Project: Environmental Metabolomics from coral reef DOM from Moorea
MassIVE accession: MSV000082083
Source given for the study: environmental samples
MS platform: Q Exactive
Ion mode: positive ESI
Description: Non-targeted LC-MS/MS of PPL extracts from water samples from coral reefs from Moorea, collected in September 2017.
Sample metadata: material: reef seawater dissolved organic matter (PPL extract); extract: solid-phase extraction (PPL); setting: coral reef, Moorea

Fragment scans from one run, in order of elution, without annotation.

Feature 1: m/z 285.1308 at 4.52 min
| m/z | rel. int. |
|---|---|
| 84.0809 | 8 |
| 86.0965 | 8 |
| 93.0700 | 8 |
| 105.0700 | 11 |
| 107.0854 | 7 |
| 119.0855 | 8 |
| 133.0649 | 7 |
| 144.1020 | 12 |
| 147.0808 | 9 |
| 151.0754 | 8 |
| 161.0962 | 7 |
| 165.0549 | 7 |
| 175.0755 | 10 |
| 179.0705 | 7 |
| 189.0914 | 10 |
| 193.0498 | 16 |
| 193.0860 | 9 |
| 207.1019 | 12 |
| 225.0725 | 8 |
| 225.1611 | 7 |
| 235.0964 | 10 |
| 285.1302 | 100 |

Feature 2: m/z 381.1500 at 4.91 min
| m/z | rel. int. |
|---|---|
| 86.0966 | 63 |
| 99.0439 | 38 |
| 120.0811 | 51 |
| 173.0962 | 44 |
| 173.1289 | 48 |
| 174.1326 | 33 |
| 180.1022 | 34 |
| 201.0911 | 40 |
| 215.1068 | 40 |
| 229.1220 | 40 |
| 243.1006 | 34 |
| 257.1176 | 55 |
| 285.1125 | 35 |
| 299.1284 | 34 |
| 303.1263 | 49 |
| 317.1397 | 45 |
| 321.1407 | 39 |
| 331.1230 | 35 |
| 335.1494 | 35 |
| 345.1336 | 46 |
| 349.1384 | 100 |
| 363.1467 | 77 |

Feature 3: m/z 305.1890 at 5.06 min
| m/z | rel. int. |
|---|---|
| 84.0809 | 35 |
| 132.0842 | 100 |
| 305.1879 | 15 |

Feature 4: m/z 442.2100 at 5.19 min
| m/z | rel. int. |
|---|---|
| 86.0966 | 78 |
| 287.1277 | 46 |
| 301.1069 | 52 |
| 315.1225 | 51 |
| 319.1174 | 45 |
| 329.1384 | 60 |
| 333.1336 | 46 |
| 347.1122 | 71 |
| 347.1498 | 48 |
| 357.1337 | 42 |
| 361.1277 | 60 |
| 361.1657 | 46 |
| 365.1212 | 42 |
| 375.1018 | 46 |
| 375.1488 | 52 |
| 379.1366 | 50 |
| 389.1136 | 43 |
| 389.1639 | 71 |
| 393.1118 | 58 |
| 407.1240 | 100 |
| 407.1804 | 80 |
| 425.1824 | 50 |

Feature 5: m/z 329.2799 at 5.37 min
| m/z | rel. int. |
|---|---|
| 81.0700 | 6 |
| 86.0966 | 6 |
| 93.0699 | 6 |
| 95.0857 | 5 |
| 107.0857 | 5 |
| 109.0647 | 5 |
| 119.0856 | 5 |
| 123.0805 | 5 |
| 135.0804 | 6 |
| 161.0951 | 4 |
| 163.0748 | 5 |
| 173.0958 | 5 |
| 181.0857 | 4 |
| 187.1119 | 5 |
| 191.0707 | 5 |
| 203.1428 | 5 |
| 205.0865 | 5 |
| 205.1221 | 4 |
| 233.1177 | 6 |
| 297.0876 | 10 |
| 297.1186 | 5 |
| 329.2798 | 100 |

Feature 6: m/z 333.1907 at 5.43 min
| m/z | rel. int. |
|---|---|
| 81.0701 | 48 |
| 95.0857 | 54 |
| 100.0759 | 58 |
| 102.0550 | 59 |
| 105.0699 | 54 |
| 109.0647 | 49 |
| 119.0857 | 56 |
| 145.1009 | 49 |
| 159.0806 | 51 |
| 171.1164 | 54 |
| 185.0963 | 68 |
| 187.1117 | 68 |
| 199.1113 | 59 |
| 233.1166 | 100 |
| 241.1216 | 59 |
| 251.1268 | 68 |
| 269.1543 | 51 |
| 273.1154 | 54 |
| 287.1289 | 63 |
| 301.1165 | 86 |
| 315.1245 | 53 |
| 315.1615 | 86 |

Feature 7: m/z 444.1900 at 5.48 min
| m/z | rel. int. |
|---|---|
| 86.0965 | 53 |
| 89.0598 | 56 |
| 117.0545 | 87 |
| 285.1121 | 47 |
| 289.1075 | 47 |
| 303.1221 | 49 |
| 313.1069 | 41 |
| 317.1014 | 41 |
| 317.1382 | 41 |
| 321.1328 | 36 |
| 331.1172 | 74 |
| 331.1545 | 39 |
| 345.1331 | 38 |
| 349.1282 | 85 |
| 363.1437 | 66 |
| 367.1371 | 36 |
| 377.1231 | 85 |
| 381.1545 | 48 |
| 391.1333 | 52 |
| 395.1301 | 70 |
| 409.1460 | 100 |
| 427.1575 | 36 |

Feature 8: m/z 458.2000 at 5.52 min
| m/z | rel. int. |
|---|---|
| 86.0966 | 83 |
| 99.0441 | 41 |
| 117.0547 | 76 |
| 243.1026 | 41 |
| 271.0967 | 39 |
| 285.1118 | 57 |
| 299.1276 | 45 |
| 303.1223 | 43 |
| 317.1384 | 47 |
| 327.1223 | 47 |
| 331.1175 | 49 |
| 345.1333 | 88 |
| 349.1288 | 40 |
| 359.1490 | 52 |
| 363.1445 | 70 |
| 373.1277 | 51 |
| 377.1637 | 49 |
| 391.1406 | 65 |
| 405.1534 | 71 |
| 409.1539 | 64 |
| 423.1687 | 100 |
| 447.3473 | 43 |

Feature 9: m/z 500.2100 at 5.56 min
| m/z | rel. int. |
|---|---|
| 84.0446 | 37 |
| 86.0966 | 100 |
| 175.0756 | 39 |
| 273.1128 | 39 |
| 285.1121 | 40 |
| 299.1280 | 45 |
| 327.1233 | 58 |
| 341.1380 | 41 |
| 359.1115 | 38 |
| 359.1469 | 41 |
| 369.1340 | 42 |
| 373.1281 | 51 |
| 387.1447 | 66 |
| 391.1396 | 37 |
| 405.1598 | 53 |
| 415.1370 | 44 |
| 419.1769 | 46 |
| 433.1528 | 58 |
| 447.1586 | 58 |
| 447.3442 | 45 |
| 451.1706 | 40 |
| 465.1807 | 78 |

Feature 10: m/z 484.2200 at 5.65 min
| m/z | rel. int. |
|---|---|
| 86.0966 | 70 |
| 311.1285 | 48 |
| 325.1431 | 49 |
| 329.1383 | 48 |
| 343.1543 | 47 |
| 353.1400 | 43 |
| 357.1337 | 51 |
| 371.1511 | 72 |
| 375.1442 | 40 |
| 385.1655 | 54 |
| 389.1224 | 59 |
| 389.1663 | 65 |
| 399.1460 | 45 |
| 403.1299 | 40 |
| 403.1820 | 62 |
| 417.1599 | 57 |
| 431.1745 | 79 |
| 435.1253 | 41 |
| 435.1670 | 54 |
| 447.3472 | 40 |
| 449.1349 | 39 |
| 449.1903 | 100 |

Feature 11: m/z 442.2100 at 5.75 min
| m/z | rel. int. |
|---|---|
| 120.0810 | 45 |
| 269.1172 | 50 |
| 283.1331 | 42 |
| 301.1068 | 43 |
| 301.1435 | 49 |
| 311.1271 | 43 |
| 315.1226 | 50 |
| 329.1383 | 76 |
| 333.1331 | 44 |
| 343.1541 | 46 |
| 347.1120 | 55 |
| 347.1495 | 75 |
| 357.1329 | 45 |
| 361.1651 | 66 |
| 375.1473 | 58 |
| 379.1341 | 47 |
| 389.1608 | 65 |
| 393.1165 | 44 |
| 393.1607 | 62 |
| 407.1313 | 62 |
| 407.1707 | 100 |
| 425.1895 | 45 |

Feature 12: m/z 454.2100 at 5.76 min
| m/z | rel. int. |
|---|---|
| 86.0966 | 60 |
| 99.0442 | 45 |
| 143.0706 | 54 |
| 295.1318 | 43 |
| 313.1433 | 60 |
| 327.1223 | 45 |
| 341.1382 | 57 |
| 359.1113 | 42 |
| 359.1510 | 72 |
| 373.1653 | 61 |
| 387.0999 | 41 |
| 387.1494 | 47 |
| 391.1310 | 42 |
| 391.1814 | 53 |
| 401.1580 | 85 |
| 405.1171 | 41 |
| 405.1626 | 61 |
| 419.1289 | 55 |
| 419.1752 | 100 |
| 422.1463 | 40 |
| 437.1896 | 69 |
| 447.3481 | 40 |
